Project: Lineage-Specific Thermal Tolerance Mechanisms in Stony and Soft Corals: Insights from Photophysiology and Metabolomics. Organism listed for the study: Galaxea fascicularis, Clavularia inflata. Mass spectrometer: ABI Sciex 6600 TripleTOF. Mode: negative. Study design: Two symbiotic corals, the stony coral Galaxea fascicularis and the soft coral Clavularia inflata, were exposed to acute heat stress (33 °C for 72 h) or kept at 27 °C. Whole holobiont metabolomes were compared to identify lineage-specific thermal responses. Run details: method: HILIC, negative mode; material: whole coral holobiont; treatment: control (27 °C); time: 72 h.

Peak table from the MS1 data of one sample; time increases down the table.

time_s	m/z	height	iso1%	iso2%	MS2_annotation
1	116.928	5.8e4	-	-
21	248.974	1.4e6	-	-
21	384.942	1.7e5	25	-
21	367.962	1.6e5	26	-
21	366.963	1.5e5	25	-
21	383.943	1.5e5	26	-
21	385.940	1.2e5	25	-
21	368.961	1.1e5	24	-
21	652.960	7.7e4	27	106
21	365.963	6.1e4	28	-
21	386.938	5.9e4	-	-
21	382.944	5.7e4	-	-
21	656.956	4.7e4	25	41
21	369.960	4.2e4	22	-
22	235.073	2.2e6	10	-
22	666.060	3.0e5	50	16
22	221.056	1.6e5	13	-	C10H9N2O4-
22	376.114	7.4e4	22	-
22	293.077	7.1e4	22	-	C13H13N2O6-
23	547.403	2.2e6	34	11
23	591.428	1.5e6	35	-
23	216.034	9.6e5	10	-
23	519.371	9.5e5	31	11
23	575.433	6.6e5	35	-
23	589.413	3.4e5	38	-
23	545.386	3.3e5	29	-
23	573.417	2.7e5	39	-
23	237.087	2.1e5	-	-
23	148.952	2.0e5	-	-
23	617.442	1.8e5	40	-
23	143.004	9.3e4	-	-
23	137.035	9.0e4	8	-	C6H5N2O2-
23	202.017	8.7e4	-	-	C7H8NO4S-
23	1018.554	8.5e4	76	47
23	169.007	8.0e4	9	-
23	212.056	6.6e4	-	-	C9H10NO5-
23	265.083	6.6e4	14	-
23	230.996	6.2e4	-	-
23	603.462	5.6e4	33	-
23	393.128	4.0e4	-	-
24	421.225	1.0e6	24	9
24	563.398	9.1e5	34	-
24	635.455	6.1e5	39	-
24	663.484	1.7e5	39	-
24	633.440	1.6e5	38	-
24	661.470	8.8e4	39	-
24	391.114	7.4e4	20	-
24	321.209	6.5e4	14	-
24	707.510	5.8e4	38	-
24	546.170	4.3e4	30	-
24	476.165	4.2e4	-	-
24	293.179	7.7e5	18	7
24	140.035	2.6e5	8	-	C6H6NO3-
24	679.479	1.7e5	38	13
25	265.147	1.7e6	13	6
25	607.432	7.6e5	39	-
25	621.452	3.7e5	39	15
25	619.442	2.6e5	42	-
25	309.172	1.6e5	-	-
25	651.447	1.6e5	42	14
25	465.302	1.1e5	31	8
25	351.119	9.4e4	19	-
25	677.464	4.6e4	39	-
26	593.423	1.1e6	39	13
26	579.408	1.1e6	38	13
26	565.392	8.3e5	37	12
26	605.422	2.6e5	40	-
26	577.391	1.0e5	39	-
26	277.146	9.1e4	30	-
26	276.138	8.9e4	28	-
26	553.285	7.8e4	30	-
26	555.299	7.7e4	29	-
26	126.019	4.6e4	-	-	C5H4NO3-
26	723.505	4.2e4	41	-
26	551.375	1.4e5	35	9
27	438.805	5.0e4	-	-
28	325.182	1.3e6	18	6
28	339.199	5.0e5	21	7
28	331.060	1.8e5	18	8
28	353.199	4.9e4	-	-
28	397.224	3.9e4	19	-
28	311.168	1.5e6	18	6
28	297.153	6.8e5	18	7	C16H25O3S-
28	487.182	3.7e5	28	6
28	166.050	3.2e5	10	1	C8H8NO3-
28	126.904	2.8e5	-	-
28	177.067	2.7e5	12	-	C9H9N2O2-
28	637.447	1.4e5	42	-
28	154.050	9.0e4	9	-
28	557.421	8.0e4	39	12
28	493.008	7.6e4	16	-
28	323.088	7.6e4	17	-
28	473.164	7.2e4	27	-
28	120.009	6.5e4	8	-
28	529.391	6.5e4	33	-
28	279.098	6.2e4	14	-
28	288.087	5.2e4	-	-
28	198.040	4.6e4	-	-
28	247.072	4.1e4	-	-
28	413.134	4.0e4	25	-
29	276.088	8.4e5	17	3
29	281.142	6.7e5	14	11
29	609.418	4.0e5	38	14
29	595.403	2.6e5	39	-
29	623.433	2.6e5	41	16
29	419.109	2.5e5	26	-
29	581.388	1.6e5	36	-
29	169.014	1.5e5	8	-
29	369.194	1.4e5	19	8
29	473.166	7.6e4	26	-
29	322.097	7.1e4	-	-
29	323.164	5.8e4	-	-
29	181.013	5.6e4	-	-	C8H5O5-
29	217.097	5.2e4	21	-
29	246.077	4.9e4	-	-
29	152.035	4.7e4	-	-
30	303.098	4.3e5	20	5
30	133.004	2.8e5	9	-	C6HN2O2-
30	122.996	2.3e5	9	-
30	413.219	1.1e5	21	-
30	262.071	7.6e4	22	-
30	394.125	7.4e5	21	4
30	572.117	3.8e5	29	11
30	348.083	3.5e5	19	-
30	660.486	2.9e5	40	-
30	688.515	2.3e5	45	-
30	694.505	1.8e5	46	-
30	293.077	1.3e5	-	-
30	686.501	9.9e4	-	-
30	254.066	8.6e4	-	-
30	227.055	8.4e4	-	-
30	369.120	5.6e4	-	-
30	549.181	4.7e4	28	-
30	457.245	4.5e4	-	-
30	357.157	4.2e4	-	-
31	406.161	1.4e6	22	-
31	355.194	9.4e5	21	8
31	248.973	8.7e5	3	-
31	604.424	6.0e5	48	-
31	206.013	5.2e5	9	6	C6H8NO5S-
31	632.454	5.0e5	41	15
31	191.046	4.7e5	12	-	C9H7N2O3-
31	666.476	4.3e5	48	-
31	275.168	3.5e5	14	-	C14H27O3S-
31	630.442	2.3e5	50	-
31	182.045	2.2e5	-	-
31	281.080	1.6e5	-	-
31	334.068	1.5e5	-	-
31	80.965	1.4e5	-	-
31	692.491	1.3e5	-	-
31	183.042	1.2e5	-	-
31	563.197	1.2e5	31	9
31	177.030	1.2e5	-	-
31	447.149	1.1e5	-	-
31	218.056	1.0e5	-	-
31	433.135	1.0e5	27	-
31	664.460	8.2e4	-	-
31	110.025	8.1e4	-	-
31	267.062	7.4e4	-	-
31	230.093	7.2e4	-	-
31	193.061	7.2e4	-	-
31	303.199	5.5e4	27	-
31	628.457	5.4e4	-	-
31	558.101	5.4e4	-	-
31	159.970	5.0e4	-	-
31	329.124	4.8e4	-	-
31	257.056	4.4e4	-	-
32	644.493	2.6e6	41	-
32	341.179	1.7e6	20	7
32	438.151	1.6e6	22	5
32	223.037	9.9e5	11	-
32	672.522	5.4e5	-	-
32	670.507	4.8e5	49	-
32	642.476	4.4e5	44	-
32	616.460	4.1e5	41	-
32	156.066	4.0e5	8	-	C7H10NO3-
32	424.135	3.9e5	23	5
32	380.110	3.5e5	-	-
32	209.021	2.9e5	11	-	C8H5N2O5-
32	614.445	2.4e5	39	-
32	1078.573	2.3e5	79	44
32	411.140	2.2e5	-	-
32	269.078	2.1e5	-	-
32	242.067	2.1e5	-	-	C10H12NO6-
32	541.123	1.4e5	-	-
32	96.960	1.1e5	-	-
32	364.115	7.0e4	-	-
32	279.061	6.7e4	-	-
32	240.087	5.6e4	-	-
32	213.040	4.8e4	-	-
32	327.164	1.7e6	20	-	C17H27O4S-
32	676.481	1.8e5	-	-
32	1018.553	1.7e5	78	47
32	290.114	1.2e5	-	-
32	124.040	1.1e5	-	-
32	189.066	6.5e4	-	-
32	135.945	6.3e4	-	-
32	334.102	5.8e4	-	-
32	191.997	4.9e4	-	-
33	753.312	1.5e7	40	10
33	251.105	1.1e7	12	2
33	951.546	8.5e5	75	41
33	313.148	4.7e5	17	-	C16H25O4S-
33	124.991	2.1e5	-	-
33	476.075	1.8e5	33	-
33	648.451	1.4e5	37	-
33	775.291	1.0e5	-	-
33	492.161	6.0e4	-	-
33	250.312	5.6e4	-	-
34	376.153	2.8e7	17	3
34	126.056	1.9e6	7	-	C6H8NO2-
34	586.214	1.8e6	32	7
34	739.294	1.2e6	43	-
34	180.030	8.2e5	11	-
34	630.240	4.8e5	37	-
34	226.072	4.5e5	12	-	C10H12NO5-
34	65.999	2.6e5	-	-
34	685.246	2.5e5	-	-
34	367.114	2.2e5	17	-
34	822.527	1.9e5	45	-
34	744.271	1.5e5	-	-
34	1004.575	1.4e5	-	-
34	374.959	1.4e5	23	-
34	850.561	1.3e5	-	-
34	909.537	9.7e4	75	-
34	170.045	7.5e4	-	-
34	339.120	7.0e4	-	-
34	205.062	5.6e4	-	-
34	352.070	5.5e4	-	-
34	308.089	1.4e6	19	3	C13H14N3O6-
34	209.056	6.3e5	13	-	C9H9N2O4-
34	573.217	4.8e5	31	-
34	196.061	3.2e5	-	-
34	572.199	2.7e5	-	-
34	808.512	1.6e5	44	-
34	955.531	1.5e5	61	-
34	166.014	1.3e5	-	-
34	212.056	1.3e5	-	-
34	725.277	1.2e5	-	-
34	927.502	1.1e5	64	-
34	671.228	1.0e5	-	-
34	836.543	9.8e4	-	-
34	321.072	9.6e4	21	-
34	337.103	9.4e4	-	-
34	201.067	9.1e4	-	-
34	142.050	8.8e4	-	-
34	219.077	6.6e4	-	-
34	353.097	6.5e4	-	-
34	291.098	6.1e4	-	-
34	222.077	6.0e4	-	-
34	938.533	6.0e4	46	-
35	362.136	2.2e6	21	-
35	242.067	9.6e5	15	-	C10H12NO6-
35	294.073	9.4e5	21	6
35	237.088	5.6e5	-	-	C11H13N2O4-
35	629.347	4.0e5	-	-
35	632.455	3.3e5	42	-
35	550.202	2.5e5	-	-
35	138.056	2.5e5	-	-
35	213.064	2.2e5	-	-
35	660.485	2.1e5	38	-
35	406.125	1.5e5	23	-
35	658.470	1.3e5	34	-
35	689.368	1.3e5	-	-
35	168.030	1.2e5	-	-
35	630.439	1.1e5	-	-
35	223.072	1.1e5	-	-
35	297.136	9.9e4	-	-
35	120.009	9.0e4	-	-
35	280.056	8.4e4	-	-
35	348.119	8.3e4	-	-
35	967.538	7.4e4	-	-
35	152.035	7.2e4	-	-
35	171.012	5.7e4	-	-
35	408.138	4.7e4	-	-
35	240.052	4.7e4	-	-
35	298.093	4.6e4	-	-
35	115.039	4.6e4	-	-
35	307.093	4.4e4	-	-
36	283.263	1.1e6	21	-
36	389.290	7.0e5	-	-
36	299.088	1.7e5	-	-
36	169.014	1.6e5	-	-
36	357.173	1.6e5	-	-
36	241.083	1.6e5	-	-
36	214.071	1.6e5	-	-
36	761.521	1.1e5	-	-
36	285.072	1.0e5	-	-
36	371.188	8.3e4	-	-
36	248.140	7.8e4	-	-
36	604.423	7.2e4	-	-
36	428.246	7.0e4	-	-
36	391.123	5.6e4	-	-
36	646.470	4.1e4	-	-
36	392.145	7.7e5	-	-
36	256.082	2.9e5	-	-	C11H14NO6-
36	234.124	2.3e5	16	-
36	278.110	2.0e5	24	-
36	330.108	1.5e5	-	-
36	343.158	1.4e5	-	-
36	672.247	1.2e5	-	-
36	61.989	9.9e4	-	-
36	207.113	9.6e4	-	-
36	332.161	9.1e4	-	-
36	161.072	8.8e4	-	-	C9H9N2O-
36	267.098	8.7e4	-	-
36	188.082	8.6e4	-	-
36	772.278	4.0e4	-	-
37	313.103	4.7e5	17	-
37	877.570	3.9e5	49	-
37	905.600	2.7e5	53	-
37	244.082	2.3e5	-	-
37	759.291	1.8e5	-	-
37	903.581	1.7e5	-	-
37	655.443	1.5e5	50	-
37	551.316	1.4e5	-	-
37	627.413	1.2e5	-	-
37	744.273	1.2e5	-	-
37	444.124	1.2e5	-	-
37	406.264	9.0e4	-	-
37	770.288	7.8e4	-	-
37	524.187	7.5e4	-	-
37	461.131	6.9e4	-	-
37	657.457	6.8e4	-	-
37	366.196	6.6e4	-	-
37	442.256	6.0e4	-	-
37	667.206	5.9e4	-	-
37	234.077	5.8e4	-	-
37	198.040	5.5e4	-	-
37	776.295	4.8e4	-	-
37	248.093	4.6e4	-	-
37	417.105	4.5e4	-	-
38	303.233	8.7e6	21	-	C20H31O2-
38	331.264	5.3e6	-	-	C22H35O2-
38	255.233	2.9e6	15	7
38	413.290	2.9e6	27	-
38	253.217	2.6e6	16	-
38	301.217	2.6e6	23	-
38	281.248	2.1e6	21	-
38	327.233	1.5e6	25	-
38	317.212	1.2e6	23	-
38	279.233	1.0e6	21	-
38	722.512	9.7e5	47	22	C41H74NO7P [M-H]-
38	365.269	9.3e5	25	-	C22H37O4-
38	112.040	8.6e5	6	-
38	750.541	8.6e5	48	25	C43H77NO7P-
38	335.222	8.6e5	22	-
38	305.246	8.4e5	20	-
38	345.243	8.4e5	27	-
38	227.201	8.3e5	15	-
38	363.254	7.5e5	-	-
38	329.248	7.4e5	21	-
38	275.201	6.6e5	19	-
38	319.227	5.3e5	-	-
38	333.206	4.5e5	22	-	C20H29O4-
38	748.526	4.3e5	49	-	C43H76NO7P [M-H]-
38	788.298	4.1e5	43	-
38	347.258	4.1e5	-	-
38	399.139	3.5e5	-	-
38	277.217	3.4e5	-	-
38	315.196	3.4e5	-	-
38	307.263	3.2e5	-	-
38	359.222	3.0e5	-	-
38	385.258	2.9e5	-	-
38	720.496	2.8e5	48	-
38	829.507	2.7e5	-	-
38	341.211	2.1e5	-	-
38	251.201	1.9e5	-	-
38	828.498	1.9e5	-	-
38	853.508	1.7e5	-	-
38	361.237	1.7e5	-	-
38	238.072	1.6e5	-	-
38	225.186	1.6e5	-	-
38	325.202	1.5e5	-	-
38	337.235	1.3e5	-	-
38	289.180	1.3e5	-	-
38	259.242	1.3e5	-	-
38	383.206	1.2e5	-	-
38	774.284	1.2e5	-	-
38	309.279	1.1e5	-	-
38	307.191	9.9e4	-	-
38	769.488	9.8e4	39	-
38	746.508	8.1e4	-	-
38	445.184	7.6e4	-	-
38	379.247	6.4e4	-	-
38	351.217	6.3e4	-	-
38	349.201	6.0e4	-	-
38	860.600	5.8e4	-	-
38	381.128	5.7e4	-	-
38	381.265	5.7e4	-	-
38	621.203	5.7e4	-	-
38	814.556	5.0e4	-	-
38	192.030	4.9e4	-	-
38	736.530	4.0e4	-	-
38	268.083	1.5e6	17	-	C12H14NO6-
38	393.131	4.7e5	19	-
38	222.041	3.5e5	-	-	C10H8NO5-
38	411.139	2.4e5	-	-
38	143.035	2.2e5	6	-	C6H7O4-
38	321.108	1.8e5	-	-
